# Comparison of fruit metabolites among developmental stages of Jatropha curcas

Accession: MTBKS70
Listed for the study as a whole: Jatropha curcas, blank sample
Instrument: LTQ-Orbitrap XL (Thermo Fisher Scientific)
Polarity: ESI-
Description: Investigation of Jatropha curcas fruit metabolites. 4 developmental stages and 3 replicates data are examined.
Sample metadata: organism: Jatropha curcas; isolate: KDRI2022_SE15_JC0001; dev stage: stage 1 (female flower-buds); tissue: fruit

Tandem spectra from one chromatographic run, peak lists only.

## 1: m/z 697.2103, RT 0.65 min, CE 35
      m/e        RA
 348.0330      1.00
 207.1416      0.63
 304.1716      0.54
 347.4313      0.47
 653.1481      0.21
 593.1583      0.16
 548.0240      0.06
 538.3551      0.06
 622.9481      0.06
 479.8076      0.05

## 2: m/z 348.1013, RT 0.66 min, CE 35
      m/e        RA
 207.0763      1.00
 304.0175      0.85

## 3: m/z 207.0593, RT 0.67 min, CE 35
      m/e        RA
 173.1079      1.00
  74.0463      0.32
 162.9539      0.30
 189.1501      0.08
  84.0450      0.03
 134.0997      0.02
 172.0325      0.01

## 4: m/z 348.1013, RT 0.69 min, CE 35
      m/e        RA
 207.0363      1.00
 304.0679      0.80

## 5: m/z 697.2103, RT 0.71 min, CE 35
      m/e        RA
 207.1278      1.00
 348.1046      0.88
 304.1434      0.49
 593.0472      0.18
 618.8979      0.10
 587.1279      0.07
 678.8506      0.07
 651.2343      0.06
 658.8110      0.05
 348.7823      0.05

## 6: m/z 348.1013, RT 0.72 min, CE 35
      m/e        RA
 207.0653      1.00
 304.0664      0.80

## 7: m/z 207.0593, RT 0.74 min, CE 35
      m/e        RA
 173.1119      1.00
  73.9911      0.39
 163.0070      0.34
 189.1383      0.07
  72.0605      0.01
 161.1167      0.01

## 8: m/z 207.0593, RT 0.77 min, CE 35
      m/e        RA
 173.1231      1.00
 163.0375      0.34
  74.0437      0.31
 188.9725      0.08
  84.0013      0.03
 150.1544      0.02
 134.1646      0.02
 164.0175      0.02
 180.1324      0.01

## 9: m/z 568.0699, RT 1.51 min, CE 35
      m/e        RA
 347.7905      1.00
 207.1544      0.50
 304.1795      0.36
 521.6146      0.09
 218.9633      0.08
 482.7192      0.01

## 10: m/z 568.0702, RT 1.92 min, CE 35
      m/e        RA
 347.7995      1.00
 207.0116      0.40
 304.0245      0.33
 218.7869      0.04
 344.7992      0.03
 549.8038      0.02

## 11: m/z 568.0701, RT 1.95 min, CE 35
      m/e        RA
 347.7635      1.00
 207.1123      0.56
 304.1788      0.18
 218.8900      0.04
 499.9030      0.02
 550.4995      0.02
 494.2979      0.01
 160.9312      0.01
 493.2238      0.01
 547.7421      0.01

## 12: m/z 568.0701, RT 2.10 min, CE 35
      m/e        RA
 347.9482      1.00
 207.1134      0.50
 304.0581      0.33
 347.2952      0.23
 219.0241      0.07
 312.0350      0.02
 521.9291      0.01
 389.0415      0.01
 507.5300      0.01
 161.0808      0.01

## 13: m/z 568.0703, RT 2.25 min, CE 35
      m/e        RA
 347.9318      1.00
 207.0955      0.42
 304.1730      0.28
 347.3181      0.27
 219.0549      0.06
 521.7549      0.06
 348.9740      0.04
 160.9417      0.01
 496.2541      0.01

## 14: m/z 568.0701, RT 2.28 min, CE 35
      m/e        RA
 347.9462      1.00
 207.1293      0.35
 304.1949      0.22
 218.9186      0.08
 521.9509      0.03
 333.0580      0.03
 346.1213      0.02
 550.1051      0.01

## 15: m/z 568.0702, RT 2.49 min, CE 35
      m/e        RA
 347.7856      1.00
 207.0449      0.30
 304.1168      0.30
 219.1569      0.04
 348.8716      0.03
 340.9722      0.02
 523.9673      0.01

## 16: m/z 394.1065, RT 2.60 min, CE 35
      m/e        RA
 347.8809      1.00
 235.1503      0.31
 350.9579      0.26
 316.2346      0.20
 339.0303      0.14
 268.1714      0.12
 332.2715      0.11
 320.0438      0.08

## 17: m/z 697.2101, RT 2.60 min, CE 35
      m/e        RA
 347.9843      1.00
 304.1583      0.47
 207.1503      0.47
 593.0085      0.26
 618.7296      0.10
 538.2691      0.10
 286.0796      0.06
 638.8658      0.04
 351.0302      0.04
 232.9571      0.03

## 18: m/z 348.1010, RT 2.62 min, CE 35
      m/e        RA
 207.0587      1.00
 304.1432      0.80

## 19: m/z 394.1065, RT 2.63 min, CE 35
      m/e        RA
 347.9225      1.00
 275.9717      0.28
 375.3619      0.17
 166.1666      0.15
 349.9760      0.13
 325.3790      0.10

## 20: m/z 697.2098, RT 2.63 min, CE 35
      m/e        RA
 347.9543      1.00
 207.0366      0.42
 304.0750      0.29
 592.9319      0.15
 653.0386      0.11
 476.0113      0.05
 538.0283      0.05
 559.2044      0.04
 476.9303      0.04
 515.1886      0.03

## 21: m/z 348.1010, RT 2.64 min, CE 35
      m/e        RA
 207.0430      1.00
 304.1176      0.77

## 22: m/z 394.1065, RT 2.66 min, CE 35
      m/e        RA
 348.0779      1.00
 347.2245      0.19
 337.0512      0.14
 372.0341      0.11
 319.9261      0.04

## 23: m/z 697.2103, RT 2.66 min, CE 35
      m/e        RA
 347.9839      1.00
 207.1199      0.75
 304.1373      0.60
 347.2693      0.57
 592.8685      0.25
 618.8481      0.22
 638.5538      0.17
 581.8972      0.16
 469.8863      0.09
 460.3894      0.08

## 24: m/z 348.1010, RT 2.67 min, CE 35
      m/e        RA
 207.0755      1.00
 304.0598      0.83

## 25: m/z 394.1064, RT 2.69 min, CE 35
      m/e        RA
 347.8989      1.00
 375.9706      0.24
 331.6732      0.14
 375.1403      0.14
 349.7678      0.12

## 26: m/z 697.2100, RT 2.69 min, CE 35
      m/e        RA
 347.8322      1.00
 207.0948      0.59
 304.1052      0.33
 592.8414      0.20
 653.0046      0.19
 619.2159      0.18
 556.2633      0.06
 638.4785      0.04
 493.5256      0.04
 591.8455      0.04

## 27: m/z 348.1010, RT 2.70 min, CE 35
      m/e        RA
 207.0805      1.00
 304.0511      0.82
 270.0362      0.01

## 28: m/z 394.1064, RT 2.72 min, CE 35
      m/e        RA
 348.0795      1.00
 171.0538      0.14
 375.2495      0.11
 207.1486      0.11

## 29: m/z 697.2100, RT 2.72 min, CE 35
      m/e        RA
 348.0020      1.00
 207.0623      0.44
 592.6630      0.28
 619.0747      0.20
 303.7668      0.19
 347.3024      0.16
 652.9231      0.15
 651.1052      0.14
 541.1166      0.09
 475.2965      0.06

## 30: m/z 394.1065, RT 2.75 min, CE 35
      m/e        RA
 347.8192      1.00
 336.0440      0.22

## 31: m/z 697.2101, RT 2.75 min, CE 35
      m/e        RA
 347.8335      1.00
 207.1205      0.35
 304.1769      0.26
 593.0773      0.11
 653.2857      0.09
 619.3438      0.09
 541.1161      0.05
 638.7166      0.05
 515.2103      0.04
 575.3560      0.04

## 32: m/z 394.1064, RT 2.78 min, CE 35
      m/e        RA
 347.6877      1.00
 220.8968      0.08
 325.2081      0.08
 206.8311      0.07

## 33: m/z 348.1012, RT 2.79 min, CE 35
      m/e        RA
 207.0858      1.00
 304.1031      0.84

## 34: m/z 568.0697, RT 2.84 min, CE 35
      m/e        RA
 347.9034      1.00
 207.0747      0.42
 304.0894      0.31
 347.2471      0.16
 218.9989      0.04
 549.7754      0.02
 547.2377      0.01
 432.9833      0.01
 505.9852      0.01

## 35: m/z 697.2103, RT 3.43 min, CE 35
      m/e        RA
 347.9398      1.00
 207.0755      0.54
 593.1046      0.28
 304.2610      0.16
 515.0667      0.09
 652.5245      0.07
 679.0520      0.06
 347.2748      0.06
 651.1291      0.05
 653.2049      0.05

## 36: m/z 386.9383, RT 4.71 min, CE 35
      m/e        RA
 272.9048      1.00

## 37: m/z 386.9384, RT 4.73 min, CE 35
      m/e        RA
 272.9452      1.00

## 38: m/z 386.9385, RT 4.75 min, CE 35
      m/e        RA
 272.8969      1.00

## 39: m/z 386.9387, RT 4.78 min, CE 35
      m/e        RA
 272.8760      1.00

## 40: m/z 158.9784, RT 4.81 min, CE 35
      m/e        RA
 114.9842      1.00
 131.0285      0.07

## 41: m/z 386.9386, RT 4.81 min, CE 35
      m/e        RA
 272.9567      1.00

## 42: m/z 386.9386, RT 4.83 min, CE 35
      m/e        RA
 272.9350      1.00

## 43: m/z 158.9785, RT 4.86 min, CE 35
      m/e        RA
 114.9732      1.00
 131.0612      0.07

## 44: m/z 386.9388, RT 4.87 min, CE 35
      m/e        RA
 272.8690      1.00

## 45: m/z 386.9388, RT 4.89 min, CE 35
      m/e        RA
 272.8818      1.00

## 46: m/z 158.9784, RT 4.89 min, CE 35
      m/e        RA
 114.9648      1.00
 131.0379      0.07

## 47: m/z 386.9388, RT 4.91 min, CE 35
      m/e        RA
 272.9443      1.00

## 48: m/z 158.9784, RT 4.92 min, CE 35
      m/e        RA
 115.0130      1.00
 131.0185      0.07

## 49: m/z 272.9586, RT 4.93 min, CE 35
      m/e        RA
 159.0370      1.00
 160.0371      0.95
 229.8054      0.41
 115.0403      0.06
 116.0237      0.05
 199.9911      0.03
 217.9899      0.02

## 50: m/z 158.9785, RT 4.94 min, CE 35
      m/e        RA
 114.9940      1.00
 131.0563      0.07

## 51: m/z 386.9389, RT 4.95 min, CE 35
      m/e        RA
 272.9060      1.00

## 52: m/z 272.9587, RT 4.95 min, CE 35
      m/e        RA
 159.0344      1.00
 160.0051      0.91
 229.9677      0.34
 115.0882      0.07
 229.0659      0.05
 116.1178      0.05
 199.9670      0.03
 218.1114      0.01

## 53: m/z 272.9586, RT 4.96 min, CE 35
      m/e        RA
 159.0053      1.00
 228.9600      0.20
 115.0829      0.06
 198.9925      0.02

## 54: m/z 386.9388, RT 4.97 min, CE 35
      m/e        RA
 272.9386      1.00

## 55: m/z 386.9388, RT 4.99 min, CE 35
      m/e        RA
 272.9632      1.00

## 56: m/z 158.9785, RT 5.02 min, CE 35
      m/e        RA
 114.9716      1.00
 130.9743      0.07

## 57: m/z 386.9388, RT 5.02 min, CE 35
      m/e        RA
 272.9529      1.00

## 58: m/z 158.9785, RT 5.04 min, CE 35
      m/e        RA
 114.9788      1.00
 131.0103      0.07

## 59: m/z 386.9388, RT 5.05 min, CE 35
      m/e        RA
 272.9154      1.00

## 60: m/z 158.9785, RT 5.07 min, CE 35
      m/e        RA
 114.9297      1.00
 130.9898      0.07

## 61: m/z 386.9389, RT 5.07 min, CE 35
      m/e        RA
 272.8781      1.00

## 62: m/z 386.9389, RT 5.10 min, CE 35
      m/e        RA
 272.9274      1.00

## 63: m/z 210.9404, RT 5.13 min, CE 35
      m/e        RA
 164.9164      1.00

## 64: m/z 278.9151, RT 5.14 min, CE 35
      m/e        RA
 234.9448      1.00
 250.9448      0.10
 165.0820      0.02

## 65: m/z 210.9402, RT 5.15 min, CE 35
      m/e        RA
 164.9345      1.00

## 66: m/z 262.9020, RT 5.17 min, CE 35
      m/e        RA
 216.9067      1.00

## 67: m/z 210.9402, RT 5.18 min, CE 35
      m/e        RA
 164.9317      1.00

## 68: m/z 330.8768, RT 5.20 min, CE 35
      m/e        RA
 284.8834      1.00
 302.5404      0.05
 232.8772      0.05
 312.9331      0.02

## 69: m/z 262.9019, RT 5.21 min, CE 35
      m/e        RA
 216.8701      1.00

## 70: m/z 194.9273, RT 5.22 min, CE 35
      m/e        RA
  96.9602      1.00
 176.9624      0.01

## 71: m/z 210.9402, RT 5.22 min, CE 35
      m/e        RA
 164.8873      1.00

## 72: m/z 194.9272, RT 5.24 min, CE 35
      m/e        RA
  96.9566      1.00
 176.9864      0.01

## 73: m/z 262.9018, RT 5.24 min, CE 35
      m/e        RA
 216.8785      1.00

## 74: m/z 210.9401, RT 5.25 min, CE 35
      m/e        RA
 164.9216      1.00

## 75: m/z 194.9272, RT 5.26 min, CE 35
      m/e        RA
  96.9520      1.00
 176.9616      0.01

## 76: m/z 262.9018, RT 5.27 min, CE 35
      m/e        RA
 216.8916      1.00

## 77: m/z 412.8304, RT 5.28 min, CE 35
      m/e        RA
 314.9251      1.00

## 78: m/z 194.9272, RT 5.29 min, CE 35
      m/e        RA
  96.9449      1.00
 176.9604      0.01

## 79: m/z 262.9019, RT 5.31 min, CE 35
      m/e        RA
 216.8737      1.00

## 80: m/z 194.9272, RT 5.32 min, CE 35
      m/e        RA
  96.9554      1.00
 176.9423      0.01

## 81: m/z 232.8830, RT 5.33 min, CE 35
      m/e        RA
  96.9621      1.00

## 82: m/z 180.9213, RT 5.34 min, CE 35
      m/e        RA
  96.9384      1.00

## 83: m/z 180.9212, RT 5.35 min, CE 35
      m/e        RA
  96.9735      1.00

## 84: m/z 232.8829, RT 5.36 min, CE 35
      m/e        RA
  96.9654      1.00
 186.9706      0.02
 164.9113      0.01

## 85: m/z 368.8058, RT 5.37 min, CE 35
      m/e        RA
 232.8911      1.00

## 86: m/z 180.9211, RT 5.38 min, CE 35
      m/e        RA
  96.9824      1.00

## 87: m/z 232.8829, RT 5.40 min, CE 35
      m/e        RA
  96.9228      1.00
 187.0661      0.05
 165.0244      0.02

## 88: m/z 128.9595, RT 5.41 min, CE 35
      m/e        RA
 111.1278      1.00

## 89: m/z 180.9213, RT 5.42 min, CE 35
      m/e        RA
  96.9308      1.00

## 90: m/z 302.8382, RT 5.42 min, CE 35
      m/e        RA
 218.9013      1.00
 129.0208      0.02
 284.1402      0.01

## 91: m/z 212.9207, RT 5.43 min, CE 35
      m/e        RA
 128.9661      1.00

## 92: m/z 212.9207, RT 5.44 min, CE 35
      m/e        RA
 128.9089      1.00

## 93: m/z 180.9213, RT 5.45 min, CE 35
      m/e        RA
  96.9482      1.00
 113.0675      0.02

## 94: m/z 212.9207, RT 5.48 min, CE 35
      m/e        RA
 128.9322      1.00

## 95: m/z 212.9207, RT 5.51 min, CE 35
      m/e        RA
 128.9479      1.00

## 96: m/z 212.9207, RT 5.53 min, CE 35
      m/e        RA
 128.9541      1.00

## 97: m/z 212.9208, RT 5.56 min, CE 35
      m/e        RA
 128.9291      1.00

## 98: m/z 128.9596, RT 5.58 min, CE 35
      m/e        RA
  85.1115      1.00

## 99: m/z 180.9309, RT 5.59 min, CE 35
      m/e        RA
  96.9246      1.00
  79.0730      0.01

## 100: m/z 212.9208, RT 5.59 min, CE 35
      m/e        RA
 128.9204      1.00
